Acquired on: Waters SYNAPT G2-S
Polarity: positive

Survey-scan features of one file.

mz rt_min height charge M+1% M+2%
748.6791 11.83 1.9e3 - - -
738.3236 11.83 1.7e3 - - -
694.4432 11.89 2.4e3 - - -
728.6576 11.89 2.3e3 - - -
697.2836 11.89 2.1e3 - - -
703.9660 11.89 2.0e3 - - -
755.5019 11.89 1.8e3 - - -
682.2793 11.89 1.6e3 - - -
706.4564 11.97 3.2e3 - - -
669.4322 11.97 3.1e3 - - -
689.4542 11.97 2.4e3 - - -
697.4526 11.97 2.4e3 - - -
764.4827 11.97 2.4e3 - - -
721.8046 11.97 2.0e3 - - -
667.2738 11.97 1.9e3 - - -
735.8954 11.97 1.8e3 - - -
794.3243 11.97 1.7e3 - - -
690.1153 11.97 1.6e3 - - -
696.6257 11.97 1.5e3 - - -
706.6334 11.97 1.4e3 - - -
742.4719 12.03 2.6e3 - - -
739.4834 12.03 2.0e3 - - -
755.3126 12.03 1.7e3 - - -
815.5191 12.03 1.7e3 - - -
736.9746 12.03 1.7e3 - - -
751.6821 12.03 1.5e3 - - -
751.4784 12.11 3.5e3 - - -
777.4997 12.11 2.5e3 - - -
772.4879 12.11 2.4e3 - - -
788.5103 12.11 2.2e3 - - -
718.1221 12.11 2.0e3 - - -
717.1346 12.11 1.9e3 - - -
696.4591 12.11 1.9e3 - - -
701.1117 12.11 1.6e3 - - -
679.4472 12.11 1.6e3 - - -
757.9836 12.11 1.5e3 - - -
831.5226 12.11 1.3e3 - - -
682.7858 12.11 1.3e3 - - -
702.1225 12.11 1.2e3 3 164 -
731.9656 12.17 2.2e3 - - -
